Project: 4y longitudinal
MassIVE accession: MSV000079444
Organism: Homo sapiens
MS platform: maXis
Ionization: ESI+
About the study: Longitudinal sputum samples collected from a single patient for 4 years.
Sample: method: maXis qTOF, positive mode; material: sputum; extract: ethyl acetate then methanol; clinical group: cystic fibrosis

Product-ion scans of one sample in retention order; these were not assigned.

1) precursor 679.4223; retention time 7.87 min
strong (>30%): 679.430
medium (5-30%): 360.901 424.298 331.194 377.314 397.208 337.204 229.166 432.876 336.923 528.856 427.292 135.005 469.818 418.879 445.211 505.807 150.132 413.820 321.287 538.751 564.769

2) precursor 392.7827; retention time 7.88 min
strong (>30%): 339.231 271.184 357.254 371.745 276.880 216.956 372.778 258.956 313.208 136.933 258.041 329.197 367.891 303.851 347.192 238.865 273.773 295.903 321.205 335.292 112.121 284.136

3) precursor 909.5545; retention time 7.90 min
strong (>30%): 553.260 554.263
medium (5-30%): 555.271
weak (<5%): 553.340 377.245 319.282 553.157 847.711 284.026 810.805 635.833 375.322 327.009 776.162 806.691 184.079 534.767 772.529 283.020 744.646 785.889 555.448

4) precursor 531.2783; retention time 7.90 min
strong (>30%): 119.086
medium (5-30%): 133.066 263.132 120.090 129.055 411.176 229.129 342.266 376.905 460.820 133.099 135.081 307.127 300.302 277.112 375.858 111.053 406.864 235.140 461.978 270.905 529.382

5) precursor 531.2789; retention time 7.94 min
strong (>30%): 119.086 135.079 157.102
medium (5-30%): 117.072 337.200 382.843 389.315 329.237 416.849 511.211 133.067 425.828 149.017 422.300 390.050 181.099 152.996 520.300 378.220 433.435 433.841 262.933

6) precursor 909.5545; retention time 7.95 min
strong (>30%): 553.258 554.257
medium (5-30%): 283.018 184.070 555.286 750.746 907.546 608.217 490.360 818.269 652.552 732.315 738.046 909.555 772.534 709.032 692.329 522.813 783.130 727.723 555.368 837.693

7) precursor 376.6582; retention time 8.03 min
strong (>30%): 147.118
medium (5-30%): 148.124 356.142 161.132 266.079 189.165 251.005 356.837 333.894 105.071 133.097 131.086 312.916 336.879 340.075 107.971 274.893 374.652 356.265 374.159 292.909 309.201

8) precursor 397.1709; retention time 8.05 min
strong (>30%): 147.118 189.164
medium (5-30%): 365.150 161.137 313.207 105.068 190.177 357.130 224.919 357.156 358.139 133.097 243.097 367.666 184.074 264.277 343.213 145.103 377.152 338.137 356.213 391.234

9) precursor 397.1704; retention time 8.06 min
strong (>30%): 147.119 365.151 262.922 356.150 161.132 133.098 194.943 264.271 285.167 354.228 337.884 347.144 378.266 339.217
medium (5-30%): 395.461 189.165 299.199 313.209 388.283 392.771 134.102 350.049

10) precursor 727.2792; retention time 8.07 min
strong (>30%): 659.289 660.291 339.287 337.278
medium (5-30%): 338.286 147.986 263.241 642.232 367.322 135.134 392.293 120.965 588.522 589.553 195.185 659.658 698.620 109.099 205.201 305.289 165.166 184.073

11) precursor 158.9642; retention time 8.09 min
strong (>30%): 146.086 131.061 156.963 145.075 152.957 151.040 104.051 119.075
medium (5-30%): 116.969

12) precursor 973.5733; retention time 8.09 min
strong (>30%): 659.288 312.909 894.933 660.329 822.704 769.596 696.512 889.138 554.277 840.489
medium (5-30%): 304.083 430.915 840.639 885.729 338.126 400.145 600.804 339.136 443.306 337.282 836.663 547.415

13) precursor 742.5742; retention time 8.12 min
strong (>30%): 184.076
medium (5-30%): 683.510 742.579 599.515 125.002 684.510 146.979 186.077 681.490 682.502 701.284 221.112 698.504 185.075 538.522 740.565 164.004 482.350 548.817 675.232 553.247 191.075

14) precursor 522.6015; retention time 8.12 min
strong (>30%): 522.601
medium (5-30%): 222.918 393.797 465.359 483.365 451.811 491.370 449.910 502.438 313.198 457.979 223.944 468.042 249.139 321.205 520.418 318.869 235.145 388.911 397.189 355.267 410.869

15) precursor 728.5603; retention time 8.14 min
strong (>30%): 337.276 339.294 392.287 340.300 164.008 308.309 306.287 587.543 307.307
medium (5-30%): 502.782 121.101 460.307 668.505 263.143 107.090 589.562 279.278 184.074 97.065 155.007 321.223 365.307

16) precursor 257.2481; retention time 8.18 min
strong (>30%): 234.944 198.922 158.927 175.015 179.104 95.083 136.954 152.954 99.087 128.987 103.077 134.941 180.933 252.942 218.936 119.960
medium (5-30%): 124.973 170.955 216.930 234.264

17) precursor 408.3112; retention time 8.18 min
strong (>30%): 184.074 250.178 297.231 264.267 313.214 349.238 164.107 242.127 188.919
medium (5-30%): 126.065 150.088 226.944 332.230 302.122 331.223 292.923 300.847 357.235 272.963 320.909 349.175 129.021

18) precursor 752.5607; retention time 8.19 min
strong (>30%): 184.074 389.305 613.558 709.495 392.293 221.174 385.293 363.280 226.956 707.512 186.074 164.005 266.170 752.561 390.313 387.283 440.520 750.556 558.266 587.878 221.230 211.249

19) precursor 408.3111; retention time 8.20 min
strong (>30%): 250.182 335.247 184.075 136.069 315.239 352.893 333.214 181.027 124.998 262.256 313.206 108.041 165.115 192.141 317.244 339.221 365.140 280.218 220.089 178.118 206.157 281.219

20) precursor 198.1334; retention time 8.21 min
strong (>30%): 158.970 174.974 176.976 172.115 168.957 116.934 170.108
medium (5-30%): 156.962 114.092 170.966 159.881 173.987

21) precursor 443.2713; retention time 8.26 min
strong (>30%): 341.238 359.248 323.230 342.244
medium (5-30%): 377.257 341.284 324.234 360.249 131.004 177.010 312.888 180.957 345.263 338.855 177.051 137.054 367.255 415.276 258.022 284.925 295.201 360.349

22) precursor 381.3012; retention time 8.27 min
strong (>30%): 112.028 131.001 113.031 295.198 341.239 360.256 332.229 223.051
medium (5-30%): 342.247 324.228 121.033 149.131 134.995 331.223 100.999 132.011 226.157 149.007 323.242 151.016 123.029 296.897

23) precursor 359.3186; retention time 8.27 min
strong (>30%): 95.086 109.102 123.118
medium (5-30%): 149.131 233.126 211.217 164.915 126.094 211.087 143.103 166.054 117.092 206.923 97.102 314.210 98.109 111.114 243.116 342.299 91.053 160.935 264.267

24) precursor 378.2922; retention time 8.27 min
strong (>30%): 112.028 245.160 223.051
medium (5-30%): 341.240 359.250 131.002 149.014 323.227 360.257 246.167 247.157 324.231 121.034 208.143 224.053 217.145 267.273 341.307 342.240
weak (<5%): 331.214 125.006 97.104

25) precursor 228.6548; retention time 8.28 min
strong (>30%): 131.003 115.025 137.134 109.115 100.990 112.998
medium (5-30%): 90.977 167.023 133.003 190.037 119.002 212.129 149.010
weak (<5%): 219.145

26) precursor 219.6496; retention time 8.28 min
strong (>30%): 131.003 149.012 112.992
medium (5-30%): 156.051 132.006 134.995 95.083 161.099 98.972 109.101 151.048 174.055 123.115 162.940 140.093 167.028
weak (<5%): 157.057

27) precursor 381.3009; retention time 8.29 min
strong (>30%): 112.029 341.240 131.001 359.250 136.931 323.232 139.056 134.998 136.001 124.087 295.140 199.137 342.258 97.028 113.029 366.290 297.233 378.266
medium (5-30%): 102.927 226.154 264.899 121.965

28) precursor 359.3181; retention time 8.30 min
strong (>30%): 123.121 95.085 109.101 341.234 345.237 125.124 173.158 293.860 323.232 137.131 200.932 149.015 131.000 309.157 339.219 285.278 231.098 186.917 185.198 152.952 126.101 231.049

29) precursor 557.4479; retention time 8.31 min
strong (>30%): 378.291 378.796 264.267 554.258 379.290 379.313
medium (5-30%): 555.275 384.263 379.786 392.776 418.798 254.162 495.171 470.785 283.148 506.358 341.265 380.302 247.154 415.269 380.280 417.780

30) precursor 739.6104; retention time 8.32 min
strong (>30%): 381.301 184.073
medium (5-30%): 382.302 398.900 383.307 541.744 682.463 683.505 416.833 577.401
weak (<5%): 681.475 146.984 364.864 537.504 659.346 164.008 185.076 385.183 533.291 679.516 341.236 342.244

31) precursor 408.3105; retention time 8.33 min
strong (>30%): 339.224 357.232 340.226 321.212 322.216 250.176
medium (5-30%): 264.275 154.175 177.085 178.122 166.065 95.087 184.074 336.857 337.212 341.041 270.319 162.943 177.165 229.051 242.916 343.197

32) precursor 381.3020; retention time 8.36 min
strong (>30%): 323.233 131.001 363.246 381.302 359.248 324.235 341.241 112.026 132.002 328.221 96.095 342.243 360.253 225.051
medium (5-30%): 192.026 206.048 98.976 277.155 343.235 121.031 167.038 245.100

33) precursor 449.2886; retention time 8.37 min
strong (>30%): 381.302
medium (5-30%): 369.267 251.160 268.882 323.216 363.173 335.226 360.249 427.279 233.120 331.179 336.864 383.299 347.151 329.246 345.248 343.235 393.820 341.229 362.233 382.302 137.057

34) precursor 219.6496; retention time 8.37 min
strong (>30%): 131.002 112.993 132.007
medium (5-30%): 98.973 151.018 149.013 109.099 167.028 100.992 123.116 127.039 153.004 116.986 133.000 134.995 138.990 156.046 218.133 118.997

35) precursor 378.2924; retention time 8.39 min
strong (>30%): 245.161 112.029 223.051 359.247 341.237
medium (5-30%): 378.294 131.002 341.307 323.231 254.167 217.146 111.116 109.101 208.141 226.151 205.041 149.011 124.124 324.231 360.258 137.132 224.051

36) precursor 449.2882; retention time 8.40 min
strong (>30%): 381.298 137.022 329.241 191.072 382.316 362.248 227.109 359.257 430.321
medium (5-30%): 124.076 330.256 381.738 279.163 90.975 319.207 296.883 375.230 251.138 176.990 346.228 381.847 196.960

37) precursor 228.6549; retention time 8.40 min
strong (>30%): 131.003 149.013
medium (5-30%): 188.922 151.016

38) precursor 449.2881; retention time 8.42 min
strong (>30%): 381.303 382.316
medium (5-30%): 331.277 341.236 330.238 369.251 135.053 137.017 295.158 186.925 345.221 304.885 390.309 131.004 323.238 269.960 337.204 179.064 319.182 327.225 447.227 329.238

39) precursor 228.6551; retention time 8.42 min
strong (>30%): 131.003 112.992
medium (5-30%): 107.042 185.109 121.963 163.940 203.145 128.141 189.031

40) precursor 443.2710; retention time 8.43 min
strong (>30%): 323.227 341.240 359.249 360.253
medium (5-30%): 149.012 324.233 237.109 342.247 323.258 155.030 344.265 212.976 267.168 401.277 305.149 258.156 362.864 381.334 359.209 349.301 382.271 341.005

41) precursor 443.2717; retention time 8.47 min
strong (>30%): 341.238 323.230 359.250 342.240 360.260
medium (5-30%): 441.314 349.182 361.226 355.222 163.073 269.179 343.257 313.205 311.183 343.195 382.789 104.111 221.936 322.873 337.205 357.220 264.280

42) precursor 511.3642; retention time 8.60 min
strong (>30%): 511.364 258.283
medium (5-30%): 384.863 391.214 96.048 288.934 104.108 339.378 220.932 276.920 508.533 226.959 371.162 382.828 173.020 209.082 268.291 159.122 254.287 475.811 286.318 422.807

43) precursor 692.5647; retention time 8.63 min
strong (>30%): 184.075
medium (5-30%): 551.510 653.294 185.075 654.282 489.902 429.834 166.070 424.335 232.926 352.896 234.270 464.347 538.848 474.237 440.871 175.036 358.300 625.517 121.101 226.956 597.292

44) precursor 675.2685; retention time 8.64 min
strong (>30%): 675.271 407.141
medium (5-30%): 200.955 642.923 184.079 412.865 503.853 642.958 245.050 478.855 270.982 336.923 425.143 642.439 483.798 301.189 375.330 366.141 402.410 474.809 408.138 288.913

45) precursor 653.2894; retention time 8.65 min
strong (>30%): 541.164 597.217 653.292 465.128 542.178 360.228 141.070 495.392 463.815 628.432 228.139 495.840 620.926 282.324 492.804 599.205 624.825 100.034 341.262 597.230 649.454 651.444

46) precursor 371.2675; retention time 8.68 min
strong (>30%): 362.262 369.437 369.414 239.136 304.896 323.141 355.897 150.149 323.227 368.433 240.031 341.740 256.257 371.266
medium (5-30%): 184.073 287.778 304.871 265.271 253.049 310.857 266.150 144.983

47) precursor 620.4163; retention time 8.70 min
strong (>30%): 620.410 521.817 416.866 251.097 133.081 195.032 571.130 150.127 385.238 555.186 166.090 436.315 365.117 486.880 341.343 414.889 604.796 382.287 504.515 617.475 618.414 584.756

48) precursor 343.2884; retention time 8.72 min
strong (>30%): 264.269 174.095 267.203 324.333 184.076 249.249 265.271 185.084 286.136

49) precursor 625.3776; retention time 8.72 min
strong (>30%): 264.270 616.878 621.913 622.035 265.273 616.375 504.518 520.524
medium (5-30%): 617.389 497.277 122.925 521.972 188.086 390.939 308.912 208.947 168.071 625.377 534.270 555.392 535.863 562.780

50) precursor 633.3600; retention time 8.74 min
strong (>30%): 633.364 362.927 598.907
medium (5-30%): 182.992 598.416 294.946 265.972 226.951 158.966 168.066 545.321 631.504 116.984 366.141 431.916 320.072 336.934 430.920 552.259 586.933 327.229 628.736

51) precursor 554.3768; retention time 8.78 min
strong (>30%): 554.377
medium (5-30%): 210.116 478.320 508.784 184.076 277.138 551.338 371.231 526.323 226.941 200.946 221.139 217.082 369.186 535.416 538.792 287.201 459.202 551.637 208.941 222.149 544.582

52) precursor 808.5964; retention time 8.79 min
strong (>30%): 184.075 207.999
medium (5-30%): 808.591 741.551 671.612 745.488 605.562 226.955 666.482 587.271 389.315 748.492 692.092 132.991 126.083 360.878 667.479 185.070 243.958 523.578 806.559 164.012

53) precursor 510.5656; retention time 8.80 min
strong (>30%): 510.564 282.308
medium (5-30%): 158.037 139.108 242.288 326.862 303.268 256.251 368.854 104.108 240.915 258.277 282.334 254.289 284.318 492.556 493.551 287.322 400.810 389.806 224.147 461.362

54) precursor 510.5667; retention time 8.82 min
strong (>30%): 510.563 492.549
medium (5-30%): 254.293 258.288 174.941 266.895 286.311 310.355 287.339 222.907 508.344 184.074 282.319 380.413 236.928 241.926 121.057 146.981 278.156 437.917 463.845 503.384

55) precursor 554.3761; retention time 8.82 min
strong (>30%): 372.763 554.380 381.863 284.999 158.099 218.936 281.903 418.879 551.319 232.061 144.074 226.950 505.226 497.907 197.981 200.952 551.651 292.902 428.774 430.823 184.084 289.170

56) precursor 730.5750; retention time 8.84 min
strong (>30%): 184.074 339.296
medium (5-30%): 337.276 668.492 340.293 307.299 341.298 588.554 589.562 265.275 667.469 392.291 586.947 338.278 362.866 137.061 184.160 651.149 329.244 306.291 308.311 372.893

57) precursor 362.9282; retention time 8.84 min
strong (>30%): 158.963 341.237 159.964 226.949 242.121 322.162 90.975 184.070 151.148 226.154 109.103 300.876 305.254 359.256
medium (5-30%): 247.918 265.271 218.936 303.289 270.938 287.167 309.094 318.198

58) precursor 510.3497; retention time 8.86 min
strong (>30%): 510.348 308.904
medium (5-30%): 371.258 179.104 481.760 222.030 310.902 341.243 394.808 134.998 337.200 379.180 251.125 271.102 282.321 329.239 507.295 336.777 508.335 255.232 262.875 137.061

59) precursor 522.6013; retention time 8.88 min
strong (>30%): 522.601
medium (5-30%): 270.319
weak (<5%): 343.191 150.935 128.161 362.851 390.872 412.828 488.352 344.896 364.870 464.360 326.160 258.111 488.387 516.521 518.735 439.230 324.853 478.267 519.361 433.812

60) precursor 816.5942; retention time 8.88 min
strong (>30%): 184.074
medium (5-30%): 757.520 758.520 816.594 759.521 208.000 812.547 814.620 760.559 813.659 168.067 393.291 185.076 164.014 633.609 633.532 104.108 135.002 204.087 209.079 474.926 397.220

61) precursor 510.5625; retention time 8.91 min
strong (>30%): 510.564 254.287 282.318
medium (5-30%): 493.566 332.887 500.802 307.902 371.772 469.275 494.573 242.908 168.939 309.129 310.348 309.199 286.318 466.799 492.556 198.996 332.303 508.546 354.877

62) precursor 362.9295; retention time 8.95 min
strong (>30%): 158.966 184.070 321.201
medium (5-30%): 282.850 282.880 226.943 230.055 90.972 300.885 341.218 361.154 231.101

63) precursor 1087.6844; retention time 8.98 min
strong (>30%): 1087.687 816.611 954.360 768.590 386.912 1016.458
medium (5-30%): 777.604 952.756 970.648 726.606 818.582 822.681 861.646 872.687 979.179 1085.792 766.566 818.497 948.528 1071.973 801.668 976.690
